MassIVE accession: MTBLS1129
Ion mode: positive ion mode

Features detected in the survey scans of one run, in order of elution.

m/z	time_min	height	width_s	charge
692.042	1.90	6.3e3	2	-
453.063	1.90	5.6e3	2	-
391.092	1.90	5.2e3	2	-
210.051	1.90	5.1e3	3	-
355.528	1.90	4.1e3	2	-
119.073	1.91	2.1e4	2	-
93.070	1.91	1.5e4	2	-
572.136	1.91	7.6e3	2	-
117.056	1.91	7.0e3	2	-
467.076	1.91	3.9e3	2	-
550.117	1.92	1.1e4	2	1
439.597	1.92	8.2e3	2	1
491.586	1.92	5.9e3	2	2
294.537	1.92	5.9e3	2	-
458.572	1.92	4.9e3	2	-
589.138	1.92	1.7e4	2	1
573.142	1.92	1.5e4	2	1
476.039	1.92	5.4e3	2	-
344.163	1.92	4.2e3	2	-
306.051	1.93	1.5e4	2	2
462.100	1.93	1.1e4	2	-
256.148	1.93	6.9e3	3	-
438.603	1.93	5.7e3	2	3
479.289	1.93	4.5e3	3	2
447.059	1.93	4.0e3	2	-
336.069	1.93	3.4e4	2	1
617.203	1.93	2.7e4	2	1
367.150	1.93	2.6e4	2	1
357.248	1.93	1.5e4	2	1
298.114	1.93	1.3e4	1	-
329.205	1.93	7.5e3	2	-
329.457	1.93	5.8e3	2	-
244.165	1.94	2.2e4	2	1
281.144	1.94	1.3e4	2	-
472.280	1.94	9.8e3	2	2
179.128	1.94	7.1e3	3	2
159.968	1.94	5.3e3	3	-
313.169	1.94	3.1e4	2	1
225.069	1.94	8.9e3	3	-
483.270	1.94	8.6e3	2	2
236.073	1.94	7.8e3	3	-
257.975	1.94	4.4e3	2	-
593.299	1.95	7.8e3	2	1
401.213	1.95	5.8e3	3	-
297.137	1.96	3.4e4	2	-
240.102	1.96	1.7e4	2	-
138.091	1.96	6.7e3	2	-
262.083	1.96	6.1e3	2	-
364.705	1.96	4.2e3	2	-
264.095	1.96	1.2e4	3	-
342.165	1.96	1.2e4	3	1
160.054	1.96	1.1e4	1	-
488.461	1.97	9.2e3	1	-
526.181	1.97	8.4e3	2	1
306.544	1.97	7.5e3	2	-
176.068	1.97	7.5e3	2	3
255.608	1.97	7.0e3	2	-
254.588	1.97	6.8e3	2	-
346.964	1.97	6.4e3	2	2
295.165	1.97	6.3e3	2	-
510.214	1.97	5.9e3	2	1
347.215	1.97	5.1e3	2	-
574.127	1.97	1.7e4	2	1
328.139	1.97	7.4e3	3	-
359.193	1.97	5.5e3	3	-
227.084	1.98	3.0e4	2	-
101.071	1.98	2.4e4	2	-
310.128	1.98	1.9e4	3	1
121.054	1.98	1.3e4	2	-
305.085	1.98	7.5e3	2	-
328.699	1.98	6.5e3	2	-
140.016	1.98	1.1e4	2	-
408.222	1.98	8.9e3	2	2
208.042	1.98	8.6e3	2	-
350.704	1.98	7.9e3	2	2
328.693	1.98	6.4e3	3	-
487.239	1.98	4.8e3	2	2
430.202	1.98	4.1e3	1	-
509.222	1.99	6.2e3	2	2
600.345	2.00	1.3e4	3	1
202.014	2.00	4.9e3	10	-
364.876	2.01	3.5e4	2	3
546.810	2.01	6.6e3	2	-
272.166	2.01	6.3e3	3	-
622.323	2.01	5.0e3	2	1
203.034	2.01	4.6e3	14	-
472.760	2.01	4.0e3	2	-
381.702	2.01	1.5e4	2	2
316.055	2.02	3.1e4	1	1
88.952	2.02	2.6e4	2	-
198.940	2.02	1.7e4	1	-
188.919	2.02	1.3e4	1	-
318.880	2.02	1.2e4	2	-
88.023	2.02	1.2e4	1	-
416.213	2.02	8.6e3	2	-
77.038	2.02	8.4e3	1	-
101.950	2.02	5.7e3	15	-
236.070	2.02	7.7e3	9	-
272.936	2.02	5.3e3	4	-
315.677	2.03	1.9e4	2	1
141.959	2.03	1.7e4	44	-
430.229	2.03	5.5e3	2	-
285.155	2.03	4.6e3	3	-
334.649	2.03	4.0e3	2	-
428.225	2.04	8.7e3	2	-
446.198	2.04	6.9e3	2	2
297.802	2.04	5.3e3	2	-
315.129	2.04	6.9e3	2	-
201.123	2.05	7.8e3	3	-
467.256	2.05	4.2e3	2	-
247.128	2.05	2.4e4	2	-
255.598	2.05	9.4e3	2	-
273.058	2.05	7.5e3	2	-
137.046	2.06	6.4e3	2	-
276.181	2.06	8.9e3	2	-
257.979	2.06	5.8e3	8	-
335.432	2.06	4.0e3	2	2
295.129	2.07	2.2e4	2	1
358.695	2.07	1.6e4	2	-
154.990	2.07	6.9e3	155	-
446.905	2.07	5.9e3	2	3
126.990	2.07	4.5e3	32	-
272.933	2.07	6.0e3	2	-
360.202	2.08	8.5e3	2	3
395.906	2.08	8.5e3	2	3
118.122	2.08	5.8e3	15	-
236.073	2.08	6.6e3	2	-
427.141	2.09	6.9e3	2	1
341.146	2.09	5.2e3	1	-
302.196	2.09	5.2e3	2	-
218.977	2.09	4.5e3	8	-
130.966	2.10	1.4e4	17	-
185.023	2.10	7.9e3	73	-
172.072	2.10	5.0e3	2	-
481.246	2.10	4.6e3	2	-
276.075	2.10	4.4e3	2	-
258.064	2.11	1.8e4	2	-
242.100	2.11	1.5e4	2	-
195.123	2.11	1.4e4	2	-
233.077	2.11	1.0e4	2	-
239.085	2.11	9.8e3	2	-
261.067	2.11	7.5e3	2	-
138.542	2.11	7.0e3	2	-
129.536	2.11	5.7e3	2	-
299.092	2.11	4.9e3	2	-
117.038	2.11	4.9e3	2	-
279.670	2.11	4.1e3	2	-
439.185	2.11	4.1e3	3	-
150.052	2.11	6.1e3	2	-
317.101	2.12	4.7e3	3	-
272.933	2.12	5.4e3	3	-
125.033	2.12	5.2e3	2	-
218.974	2.12	4.5e3	8	-
236.023	2.13	1.2e4	2	-
116.026	2.13	4.0e3	2	-
310.176	2.13	5.9e3	2	1
358.209	2.13	4.7e3	2	-
334.112	2.13	4.4e3	2	-
300.688	2.14	4.5e3	2	2
440.165	2.14	4.3e3	2	-
279.092	2.15	7.1e3	9	1
456.244	2.15	4.9e3	3	-
201.124	2.15	1.6e4	2	-
229.118	2.15	1.2e4	3	-
347.849	2.15	9.0e3	2	3
450.263	2.15	6.0e3	2	2
521.266	2.15	5.6e3	2	2
137.060	2.15	5.2e3	2	-
307.503	2.15	4.6e3	2	-
269.109	2.15	4.1e3	1	-
132.101	2.15	4.1e3	3	-
136.075	2.15	4.0e3	2	-
236.070	2.16	5.6e3	6	-
70.013	2.16	4.9e3	97	-
203.111	2.16	7.4e3	1	-
263.154	2.16	5.1e3	3	2
423.227	2.16	4.1e3	2	-
233.159	2.17	5.4e3	2	-
330.169	2.17	4.8e3	3	-
301.133	2.18	1.8e4	2	1
272.936	2.18	6.0e3	8	-
257.979	2.18	5.5e3	3	-
243.133	2.18	5.2e3	2	-
406.234	2.18	4.8e3	1	3
390.204	2.18	4.7e3	2	3
323.114	2.18	4.5e3	2	-
236.999	2.18	4.0e3	22	-
286.158	2.19	3.3e4	2	-
408.885	2.19	2.0e4	2	3
227.087	2.19	9.7e3	3	-
101.071	2.19	6.8e3	2	-
349.144	2.19	6.0e3	2	-
612.817	2.19	4.6e3	2	2
302.412	2.19	4.3e3	2	-
312.191	2.19	9.7e3	3	1
207.111	2.19	6.9e3	1	-
201.044	2.20	8.0e3	2	-
389.240	2.20	5.9e3	2	-
516.760	2.21	4.2e3	2	-
543.276	2.21	4.9e3	2	-
